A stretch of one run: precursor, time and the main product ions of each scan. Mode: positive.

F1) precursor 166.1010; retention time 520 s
BEGIN PEAKS
  124.0857, 100.0
  166.0973, 98.5
  83.0590, 10.1
  148.0844, 6.0
  125.0948, 4.9
  149.0603, 3.2
  84.0433, 2.7
  124.0433, 2.2
  149.0933, 2.0
END PEAKS

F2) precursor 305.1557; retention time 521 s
BEGIN PEAKS
  305.1563, 100.0
  190.0991, 10.0
  159.0482, 9.7
  287.1162, 9.1
  212.2353, 8.2
  92.0555, 7.3
  303.2711, 6.9
  283.1145, 6.0
  222.1027, 5.7
  262.8348, 5.7
END PEAKS

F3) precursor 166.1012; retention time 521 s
BEGIN PEAKS
  166.0977, 100.0
  124.0850, 50.7
  125.0858, 4.4
  84.0385, 4.1
  125.0692, 3.3
  109.0722, 2.6
  91.9713, 2.4
  150.0560, 2.4
  148.1108, 2.2
  111.0749, 2.2
END PEAKS

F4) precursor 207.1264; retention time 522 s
BEGIN PEAKS
  207.1235, 100.0
  165.1146, 44.1
  124.0847, 21.5
  83.0628, 7.7
  190.0628, 7.7
  191.1339, 7.5
  150.0654, 7.2
  164.0830, 6.9
  166.1086, 6.6
  190.0947, 5.4
END PEAKS

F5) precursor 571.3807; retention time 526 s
BEGIN PEAKS
  571.3851, 100.0
  522.1683, 37.2
  565.4841, 33.9
  302.7264, 33.1
  247.8308, 32.2
  211.0457, 30.6
  117.0894, 29.8
  248.1553, 27.3
  186.1193, 25.6
  327.2515, 25.6
END PEAKS

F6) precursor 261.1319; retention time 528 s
BEGIN PEAKS
  261.1313, 100.0
  164.1050, 8.3
  189.0892, 6.3
  184.9593, 5.4
  203.0876, 4.9
END PEAKS

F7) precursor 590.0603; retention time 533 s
BEGIN PEAKS
  587.5478, 100.0
  310.3050, 65.1
  327.3398, 35.5
  582.7455, 32.5
  87.0440, 28.9
  271.0833, 25.9
  117.0890, 25.3
  215.1407, 25.3
  280.8275, 21.1
  496.8418, 19.3
END PEAKS

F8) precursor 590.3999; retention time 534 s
BEGIN PEAKS
  590.4001, 100.0
  587.5584, 29.6
  110.0708, 11.8
  310.3095, 11.6
  588.3912, 10.3
  310.2794, 10.1
  583.0806, 9.6
  97.0482, 9.1
  503.2949, 9.1
  541.2084, 9.1
END PEAKS

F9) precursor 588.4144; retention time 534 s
BEGIN PEAKS
  171.0153, 100.0
  244.1567, 66.0
  504.6167, 64.2
  80.9475, 62.3
  101.0698, 60.4
  348.9736, 58.5
  293.1902, 56.6
  273.2029, 54.7
  225.9273, 50.9
  454.7330, 50.9
END PEAKS

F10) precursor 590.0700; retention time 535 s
BEGIN PEAKS
  590.0677, 100.0
  409.2784, 20.8
  310.3065, 11.9
  447.2941, 11.3
  588.5582, 10.4
  186.1271, 10.1
  154.0479, 9.8
  126.0667, 9.5
  218.1508, 9.2
  585.2969, 9.2
END PEAKS

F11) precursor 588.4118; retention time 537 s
BEGIN PEAKS
  186.1328, 100.0
  588.4142, 88.7
  244.1598, 67.7
  157.1005, 64.5
  248.1491, 64.5
  215.1313, 62.9
  273.6970, 59.6
  240.1766, 58.0
  267.1787, 56.4
  269.8629, 53.2
END PEAKS

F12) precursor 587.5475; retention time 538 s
BEGIN PEAKS
  587.5533, 100.0
  585.3938, 22.3
  284.8182, 21.9
  273.1908, 18.2
  81.0311, 16.2
  580.4025, 15.0
  149.0236, 14.6
  117.0884, 13.4
  360.7486, 13.4
  532.9553, 13.0
END PEAKS

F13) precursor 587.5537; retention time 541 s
BEGIN PEAKS
  587.5482, 100.0
  117.0906, 6.8
  531.2628, 5.6
  148.0480, 4.3
  585.3206, 4.0
  255.1870, 3.9
  582.7272, 3.7
  215.1480, 3.6
  101.0720, 3.4
  155.0654, 3.3
END PEAKS

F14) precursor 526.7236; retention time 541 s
BEGIN PEAKS
  190.9020, 100.0
  524.6097, 21.5
  523.5955, 20.9
  191.8993, 11.5
  188.9043, 10.9
  509.3154, 8.8
  524.2914, 8.8
  171.0610, 8.5
  243.2276, 8.2
  208.8864, 7.1
END PEAKS

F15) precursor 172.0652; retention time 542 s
BEGIN PEAKS
  130.0598, 100.0
  172.0691, 17.7
  113.0367, 9.2
  153.9551, 5.7
  154.9645, 5.0
  130.0090, 4.5
END PEAKS

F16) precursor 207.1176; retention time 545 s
BEGIN PEAKS
  165.1121, 100.0
  124.0883, 71.5
  166.0942, 55.6
  83.0578, 39.6
  149.0712, 36.8
  148.0869, 35.4
  164.0831, 21.5
  148.0442, 19.4
  190.9968, 17.4
  150.0737, 16.0
END PEAKS

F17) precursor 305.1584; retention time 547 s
BEGIN PEAKS
  305.1568, 100.0
  91.0544, 12.5
  303.1435, 7.0
  255.2080, 6.6
  246.0441, 5.5
  212.2360, 5.1
  213.2395, 5.1
  246.1850, 4.7
  249.0960, 4.7
  286.1232, 4.7
END PEAKS

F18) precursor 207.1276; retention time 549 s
BEGIN PEAKS
  165.1122, 100.0
  148.0852, 33.0
  150.0643, 28.6
  104.0474, 19.9
  124.0831, 10.1
  106.9635, 8.0
  121.1032, 8.0
  149.0647, 8.0
  166.0923, 8.0
  168.0842, 8.0
END PEAKS

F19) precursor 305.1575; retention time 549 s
BEGIN PEAKS
  305.1562, 100.0
  303.1405, 7.1
  162.9052, 6.9
  193.0851, 6.7
  211.0949, 6.2
  113.0580, 5.4
  212.2422, 5.4
  199.1718, 5.2
  143.0785, 4.9
  289.1274, 4.7
END PEAKS

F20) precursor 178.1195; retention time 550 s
BEGIN PEAKS
  178.1225, 100.0
  124.0863, 7.5
  136.1102, 6.9
  151.8702, 5.4
END PEAKS

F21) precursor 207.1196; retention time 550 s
BEGIN PEAKS
  165.1105, 100.0
  148.0865, 81.9
  150.0648, 61.4
  124.0872, 58.3
  150.0948, 33.9
  167.1174, 27.5
  166.0981, 26.0
  188.1201, 19.7
  149.0713, 18.1
  161.0898, 16.5
END PEAKS

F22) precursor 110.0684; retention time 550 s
BEGIN PEAKS
  110.0703, 100.0
  99.0111, 22.9
END PEAKS

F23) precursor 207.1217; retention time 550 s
BEGIN PEAKS
  207.1232, 100.0
  165.1123, 66.2
  148.0843, 17.7
  166.1006, 15.8
  150.0663, 8.7
  124.0827, 8.6
  150.0460, 4.8
  138.1055, 4.5
  167.0939, 4.0
  149.0862, 3.4
END PEAKS

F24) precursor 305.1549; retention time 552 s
BEGIN PEAKS
  305.1546, 100.0
  303.1392, 9.5
  262.1452, 8.3
  91.0543, 8.1
  169.0289, 5.9
  189.0992, 5.4
  212.2297, 5.4
  249.1080, 5.4
  182.0743, 5.2
  288.0907, 5.0
END PEAKS

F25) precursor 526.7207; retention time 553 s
BEGIN PEAKS
  190.9019, 100.0
  523.5965, 20.7
  524.6069, 17.3
  191.8989, 11.4
  208.9206, 7.1
  208.9027, 6.2
  355.2295, 5.9
  523.4026, 5.7
  265.0806, 5.5
  184.8904, 5.2
END PEAKS

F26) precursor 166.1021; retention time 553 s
BEGIN PEAKS
  124.0867, 100.0
  125.0841, 8.2
  83.0629, 4.9
  84.0460, 4.8
  151.0121, 2.3
  137.1098, 2.1
  121.0876, 2.0
END PEAKS

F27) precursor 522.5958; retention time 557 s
BEGIN PEAKS
  190.8982, 100.0
  208.9107, 38.7
  191.8988, 16.7
  410.8640, 16.3
  353.9813, 13.2
  520.4862, 12.8
  171.0137, 11.5
  270.3128, 11.0
  354.8055, 11.0
  203.1845, 10.6
END PEAKS

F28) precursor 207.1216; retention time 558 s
BEGIN PEAKS
  207.1233, 100.0
  148.0856, 38.0
  165.1137, 34.7
  150.0682, 18.2
  124.0850, 17.4
  166.0956, 17.4
  166.1156, 10.1
  83.0603, 9.7
  109.0777, 7.0
  149.0683, 5.4
END PEAKS

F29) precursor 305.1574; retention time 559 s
BEGIN PEAKS
  305.1560, 100.0
  80.9463, 8.0
  91.0546, 7.6
  151.0141, 6.9
  303.1490, 5.9
  134.0963, 5.8
  212.2442, 5.4
  213.2352, 4.8
  303.3069, 3.7
  218.8663, 3.5
END PEAKS

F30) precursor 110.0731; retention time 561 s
BEGIN PEAKS
  110.0712, 100.0
  97.0096, 4.9
  93.0409, 3.8
END PEAKS

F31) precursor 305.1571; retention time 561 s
BEGIN PEAKS
  305.1570, 100.0
  212.2341, 8.3
  303.1389, 6.7
  303.1234, 5.9
  148.0463, 5.5
  240.8921, 5.5
  80.9490, 3.3
  303.3797, 3.3
  260.1178, 3.1
  303.0791, 2.9
END PEAKS

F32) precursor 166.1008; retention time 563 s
BEGIN PEAKS
  124.0870, 100.0
  125.0735, 10.4
  84.0436, 4.5
  83.0590, 3.1
  148.0831, 3.1
  149.0874, 2.9
  81.0428, 2.5
  139.9416, 2.5
  151.0133, 2.5
  126.0785, 2.4
END PEAKS

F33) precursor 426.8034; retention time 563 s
BEGIN PEAKS
  90.9778, 100.0
  148.0484, 88.7
  184.8861, 43.6
  190.9063, 41.9
  424.1972, 41.9
  156.9824, 38.7
  263.1605, 37.1
  321.9138, 35.5
  386.9734, 33.9
  112.0298, 32.3
END PEAKS

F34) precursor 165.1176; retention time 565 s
BEGIN PEAKS
  124.0858, 100.0
  148.0862, 17.8
  125.0737, 10.0
  84.0422, 6.8
  122.0792, 5.1
  83.0624, 4.7
  85.0263, 4.7
  136.1013, 4.2
  124.0542, 3.1
  107.0608, 2.8
END PEAKS

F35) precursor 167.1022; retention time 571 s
BEGIN PEAKS
  124.0863, 100.0
  125.0817, 14.9
  126.0757, 5.6
  148.0851, 4.4
  85.0395, 4.1
  84.0451, 3.9
  150.0677, 3.8
  151.0122, 3.8
  122.0685, 3.5
  140.0897, 3.3
END PEAKS

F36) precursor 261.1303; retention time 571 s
BEGIN PEAKS
  261.1333, 100.0
  120.0608, 10.1
  148.0747, 6.8
  90.9767, 6.6
  137.0894, 5.9
  137.0491, 5.1
  131.0662, 4.6
  259.1771, 4.0
END PEAKS

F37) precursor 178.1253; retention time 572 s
BEGIN PEAKS
  178.1216, 100.0
  119.0503, 25.8
  137.0934, 8.7
  137.0020, 5.6
  96.0784, 4.9
  82.9441, 4.7
  150.0688, 4.7
  135.0707, 4.5
  176.0803, 4.1
  91.0510, 3.5
END PEAKS

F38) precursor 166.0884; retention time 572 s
BEGIN PEAKS
  124.0865, 100.0
  125.0709, 6.9
  84.0419, 4.9
  148.0846, 4.9
  83.0608, 4.8
  150.0670, 4.0
  149.0684, 3.4
  80.9480, 2.8
  123.0919, 2.3
  148.1087, 2.3
END PEAKS

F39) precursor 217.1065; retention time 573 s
BEGIN PEAKS
  217.1041, 100.0
  90.9753, 19.8
  80.9465, 19.1
  200.0914, 13.6
  175.0970, 9.9
  99.0440, 9.6
  157.0293, 9.2
  170.0796, 7.2
  136.1118, 6.8
  135.0885, 6.1
END PEAKS

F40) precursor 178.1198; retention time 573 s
BEGIN PEAKS
  178.1222, 100.0
  119.0529, 9.8
  133.0772, 9.0
  91.0535, 6.5
  126.0724, 3.7
  138.0692, 3.3
  109.0364, 3.2
END PEAKS

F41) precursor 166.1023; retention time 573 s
BEGIN PEAKS
  124.0867, 100.0
  125.0885, 12.6
  148.0850, 8.8
  125.0699, 6.6
  83.0577, 6.4
  84.0421, 3.7
  149.0768, 3.4
  107.0597, 2.6
  81.0406, 2.4
  97.0766, 2.3
END PEAKS

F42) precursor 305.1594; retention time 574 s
BEGIN PEAKS
  212.2380, 100.0
  303.1391, 79.4
  80.9481, 60.3
  168.0369, 60.3
  92.0560, 48.5
  155.9628, 45.6
  236.9913, 44.1
  303.1974, 41.2
  133.0820, 39.7
  138.9113, 39.7
END PEAKS

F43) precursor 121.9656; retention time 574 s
BEGIN PEAKS
  79.0554, 100.0
  121.9635, 64.0
END PEAKS

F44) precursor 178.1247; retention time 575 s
BEGIN PEAKS
  178.1219, 100.0
  119.0482, 11.7
  120.0519, 8.3
  91.0545, 5.6
  161.1027, 3.6
END PEAKS

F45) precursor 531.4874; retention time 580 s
BEGIN PEAKS
  531.4895, 100.0
  226.9479, 43.9
  529.3682, 22.0
  90.9764, 13.0
  227.0703, 11.8
  366.0999, 9.6
  208.9103, 8.5
  107.9668, 8.2
  290.8528, 8.2
  158.9683, 7.6
END PEAKS

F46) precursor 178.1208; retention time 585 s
BEGIN PEAKS
  178.1231, 100.0
  119.0483, 27.9
  91.0510, 7.8
  118.9053, 4.2
  160.1096, 4.0
  124.1644, 3.8
  120.0481, 3.7
  163.1113, 3.1
  96.0435, 3.0
  92.0537, 2.9
END PEAKS

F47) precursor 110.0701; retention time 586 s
BEGIN PEAKS
  109.0747, 100.0
  110.0707, 96.7
END PEAKS

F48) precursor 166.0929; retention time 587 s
BEGIN PEAKS
  166.0967, 100.0
  124.0874, 57.9
  125.0699, 5.0
  125.0885, 4.2
  84.0421, 2.6
  83.0609, 2.4
  126.0581, 2.3
  98.0696, 1.8
  108.0418, 1.3
  123.0886, 1.2
END PEAKS

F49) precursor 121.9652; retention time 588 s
BEGIN PEAKS
  122.0941, 100.0
  121.9668, 65.8
  121.0859, 26.3
  122.0725, 15.8
END PEAKS

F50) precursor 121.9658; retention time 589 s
BEGIN PEAKS
  122.0949, 100.0
  121.9658, 47.6
  122.0701, 18.5
  121.0755, 9.1
END PEAKS

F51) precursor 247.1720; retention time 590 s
BEGIN PEAKS
  124.0868, 100.0
  125.0875, 16.0
  206.1428, 7.3
  80.9474, 6.2
  107.9671, 6.2
  135.0862, 4.4
  179.0301, 4.1
  189.1151, 4.1
  205.1408, 4.1
  148.0893, 3.7
END PEAKS

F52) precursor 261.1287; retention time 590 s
BEGIN PEAKS
  261.1309, 100.0
  90.9767, 20.2
  136.0868, 4.9
  124.0766, 4.8
  91.9790, 4.6
  179.1059, 4.6
  107.0065, 3.5
  189.0461, 3.5
  207.1188, 3.5
  205.0766, 3.2
END PEAKS

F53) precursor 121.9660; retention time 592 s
BEGIN PEAKS
  121.9656, 100.0
  95.5890, 16.9
END PEAKS

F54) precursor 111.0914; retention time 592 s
BEGIN PEAKS
  111.0908, 100.0
  83.0591, 3.3
END PEAKS

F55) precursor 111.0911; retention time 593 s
BEGIN PEAKS
  111.0902, 100.0
  108.0914, 11.8
END PEAKS

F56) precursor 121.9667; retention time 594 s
BEGIN PEAKS
  122.0946, 100.0
  122.0693, 41.9
  121.9679, 36.5
  121.9507, 14.5
END PEAKS

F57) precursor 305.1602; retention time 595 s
BEGIN PEAKS
  305.1569, 100.0
  212.2342, 42.9
  190.0229, 22.0
  303.1429, 21.1
  91.0535, 19.0
  168.0334, 14.2
  191.0233, 13.3
  169.0308, 9.2
  213.2364, 8.3
  80.9471, 8.1
END PEAKS

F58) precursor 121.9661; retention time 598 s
BEGIN PEAKS
  121.9665, 100.0
  82.0630, 22.0
  94.0641, 21.2
END PEAKS

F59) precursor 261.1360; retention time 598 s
BEGIN PEAKS
  90.9763, 100.0
  243.1248, 19.8
  92.9866, 16.9
  180.8754, 16.9
  80.9459, 12.8
  125.0298, 11.6
  126.0284, 11.6
  158.9619, 11.6
  216.0364, 11.6
  91.1112, 11.0
END PEAKS

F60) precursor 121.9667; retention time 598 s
BEGIN PEAKS
  121.9646, 100.0
  94.0677, 22.3
  107.0597, 19.1
END PEAKS

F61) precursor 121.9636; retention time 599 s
BEGIN PEAKS
  121.9653, 100.0
  88.8618, 36.2
  104.0482, 35.0
END PEAKS

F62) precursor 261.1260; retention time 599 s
BEGIN PEAKS
  90.9755, 100.0
  126.0258, 38.4
  221.1316, 38.4
  136.0991, 33.7
  215.9919, 32.6
  218.1259, 29.1
  173.0815, 27.9
  193.0414, 23.3
END PEAKS

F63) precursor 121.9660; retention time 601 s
BEGIN PEAKS
  121.9650, 100.0
  81.0394, 15.3
END PEAKS

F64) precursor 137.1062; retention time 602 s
BEGIN PEAKS
  137.1069, 100.0
  110.0662, 8.8
  96.0438, 8.1
  95.0618, 7.8
  111.0538, 5.4
END PEAKS

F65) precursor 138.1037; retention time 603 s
BEGIN PEAKS
  138.1027, 100.0
  98.0949, 13.6
  110.0681, 7.1
  98.0568, 6.6
  97.0769, 4.0
END PEAKS

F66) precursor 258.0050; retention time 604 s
BEGIN PEAKS
  90.9765, 100.0
  190.0182, 29.4
  190.8928, 13.1
  104.0051, 12.1
  147.0115, 11.8
  185.1014, 11.1
  167.0238, 10.1
  189.0295, 9.5
  191.0047, 9.5
  133.1023, 9.1
END PEAKS

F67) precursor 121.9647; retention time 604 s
BEGIN PEAKS
  121.9665, 100.0
  82.0649, 18.2
END PEAKS

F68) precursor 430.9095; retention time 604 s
BEGIN PEAKS
  226.9489, 100.0
  158.9609, 35.2
  429.2807, 29.6
  90.9756, 24.2
  216.9248, 9.6
  429.3182, 9.4
  82.9469, 7.4
  294.9414, 6.7
  306.9917, 6.3
  428.7405, 5.8
END PEAKS

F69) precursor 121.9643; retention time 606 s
BEGIN PEAKS
  121.9654, 100.0
  103.9425, 31.2
  105.0677, 23.4
END PEAKS

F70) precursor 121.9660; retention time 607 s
BEGIN PEAKS
  121.9657, 100.0
  83.0572, 20.5
  106.0683, 16.1
  95.0862, 14.3
END PEAKS

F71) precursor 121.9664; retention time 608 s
BEGIN PEAKS
  121.9649, 100.0
  122.0926, 16.5
  121.0724, 12.0
  122.0709, 9.0
END PEAKS

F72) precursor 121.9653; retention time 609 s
BEGIN PEAKS
  121.9670, 100.0
  94.0498, 11.9
  103.9547, 10.3
END PEAKS

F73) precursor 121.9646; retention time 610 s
BEGIN PEAKS
  121.9649, 100.0
  79.0569, 30.8
  103.9478, 24.5
  95.0631, 17.0
  85.0412, 15.7
END PEAKS

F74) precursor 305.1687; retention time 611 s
BEGIN PEAKS
  168.0388, 100.0
  212.2338, 83.1
  91.0529, 54.6
  258.0096, 50.0
  170.0340, 46.2
  90.9738, 43.1
  82.9435, 39.2
  190.0197, 39.2
  104.0083, 35.4
  189.8506, 29.2
END PEAKS

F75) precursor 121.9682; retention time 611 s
BEGIN PEAKS
  121.9651, 100.0
  122.0963, 21.2
  122.0704, 14.7
  121.0628, 8.0
END PEAKS

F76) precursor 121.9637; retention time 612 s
BEGIN PEAKS
  121.9661, 100.0
  122.0948, 31.0
  122.0694, 17.8
  121.9263, 5.6
END PEAKS

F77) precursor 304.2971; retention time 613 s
BEGIN PEAKS
  304.2998, 100.0
  212.2360, 28.8
  170.0328, 21.0
  82.9433, 13.7
  258.0078, 12.2
  190.0185, 12.0
  189.0471, 9.5
  90.9775, 8.3
  140.0453, 8.0
  202.1385, 8.0
END PEAKS

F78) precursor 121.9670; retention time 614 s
BEGIN PEAKS
  121.9658, 100.0
  122.0957, 21.4
  122.0717, 14.9
  121.0891, 7.8
END PEAKS

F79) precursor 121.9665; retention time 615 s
BEGIN PEAKS
  121.9656, 100.0
  103.9552, 12.4
END PEAKS

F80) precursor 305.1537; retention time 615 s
BEGIN PEAKS
  305.1565, 100.0
  190.0165, 17.0
  212.2370, 15.3
  151.0107, 9.4
  170.0301, 9.2
  168.0320, 7.4
  258.0026, 7.0
  91.0489, 4.7
  147.0150, 4.2
  150.9023, 4.2
END PEAKS

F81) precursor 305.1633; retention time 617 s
BEGIN PEAKS
  305.1591, 100.0
  170.0300, 34.2
  168.0364, 21.6
  190.0183, 20.6
  213.2361, 12.4
  91.0526, 10.2
  258.0151, 8.8
  212.2143, 7.6
  303.1387, 6.4
  171.0615, 6.2
END PEAKS

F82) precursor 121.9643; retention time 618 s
BEGIN PEAKS
  121.9655, 100.0
  95.0601, 3.6
END PEAKS

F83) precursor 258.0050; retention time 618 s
BEGIN PEAKS
  90.9763, 100.0
  190.0175, 38.4
  147.0134, 34.4
  104.0078, 17.2
  190.9035, 12.7
  122.9890, 9.4
  142.9481, 9.4
  135.0807, 9.1
  175.1267, 8.2
  201.0345, 8.2
END PEAKS

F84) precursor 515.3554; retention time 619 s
BEGIN PEAKS
  515.3530, 100.0
  512.5371, 13.3
  158.9724, 11.6
  226.9467, 11.6
  175.0353, 10.9
  273.0788, 7.4
  309.2093, 7.4
  362.9277, 7.4
  140.9731, 7.2
  276.9395, 7.2
END PEAKS

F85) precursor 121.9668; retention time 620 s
BEGIN PEAKS
  121.9648, 100.0
  122.0957, 43.0
  122.0667, 26.8
END PEAKS

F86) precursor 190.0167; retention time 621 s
BEGIN PEAKS
  104.0080, 100.0
  87.9761, 34.7
  150.0999, 11.3
  148.0808, 10.4
  104.0434, 9.8
  172.0955, 9.5
  130.0235, 8.7
  147.0123, 6.4
  146.9974, 6.1
END PEAKS

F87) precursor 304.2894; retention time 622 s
BEGIN PEAKS
  168.0385, 100.0
  170.0312, 86.2
  190.0177, 86.2
  91.0541, 59.2
  87.9762, 36.2
  212.2417, 35.5
  104.0065, 18.4
  287.1483, 18.4
  302.3290, 17.8
  147.0123, 17.1
END PEAKS

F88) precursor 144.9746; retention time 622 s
BEGIN PEAKS
  121.9651, 100.0
  131.9609, 10.2
  123.9648, 5.4
  85.0384, 2.2
  104.0434, 2.0
END PEAKS

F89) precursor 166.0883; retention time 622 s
BEGIN PEAKS
  124.0866, 100.0
  84.0430, 10.1
  125.0736, 10.0
  148.0859, 8.9
  149.0707, 7.7
  123.0925, 4.2
  109.0622, 3.1
  107.0599, 2.9
  120.0785, 2.6
  83.0594, 2.5
END PEAKS

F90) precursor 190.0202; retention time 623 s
BEGIN PEAKS
  104.0061, 100.0
  87.9765, 58.3
  150.0715, 8.6
  107.9637, 7.5
  147.0137, 7.3
  130.0234, 5.5
  132.0647, 4.7
  122.0065, 3.8
  172.0890, 3.8
  173.0806, 3.8
END PEAKS

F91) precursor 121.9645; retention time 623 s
BEGIN PEAKS
  121.9644, 100.0
  108.0626, 4.4
END PEAKS

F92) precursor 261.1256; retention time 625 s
BEGIN PEAKS
  90.9784, 100.0
  190.9941, 40.2
  137.0673, 35.9
  219.1484, 35.9
  121.0636, 29.4
  195.0431, 27.2
  203.1785, 25.0
  245.0723, 25.0
  259.1852, 25.0
  159.0791, 22.8
END PEAKS

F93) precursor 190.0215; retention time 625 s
BEGIN PEAKS
  104.0080, 100.0
  87.9750, 31.7
  147.0149, 22.9
  176.0983, 9.4
  149.0979, 7.7
  175.1085, 7.7
  130.0300, 6.9
  122.0210, 6.0
END PEAKS

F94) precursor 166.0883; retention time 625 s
BEGIN PEAKS
  124.0865, 100.0
  125.0701, 13.1
  148.0845, 7.4
  125.0928, 5.3
  150.0665, 4.0
  126.0919, 3.2
  137.1036, 2.9
  126.0649, 2.7
  150.0841, 2.6
  155.8033, 2.4
END PEAKS

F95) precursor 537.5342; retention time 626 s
BEGIN PEAKS
  282.2758, 100.0
  281.2935, 32.4
  283.2794, 18.1
  162.9975, 14.9
  299.3030, 12.4
  90.9761, 11.2
  355.2661, 10.2
  334.9688, 10.0
  233.0228, 9.8
  300.3062, 9.8
END PEAKS

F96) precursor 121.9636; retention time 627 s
BEGIN PEAKS
  121.9649, 100.0
  108.9497, 18.3
END PEAKS

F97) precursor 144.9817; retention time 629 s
BEGIN PEAKS
  121.9653, 100.0
  144.9813, 30.6
  131.9612, 19.4
END PEAKS

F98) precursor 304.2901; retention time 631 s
BEGIN PEAKS
  190.0174, 100.0
  168.0358, 90.5
  212.2371, 88.3
  91.0528, 56.9
  191.0256, 39.4
  170.0291, 37.2
  216.1732, 21.9
  121.9709, 19.7
  164.0077, 19.7
  261.1396, 16.1
END PEAKS

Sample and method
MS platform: maXis
Study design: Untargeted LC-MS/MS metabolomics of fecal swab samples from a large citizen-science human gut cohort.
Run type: blank
Title: AmericanGut3K dataset
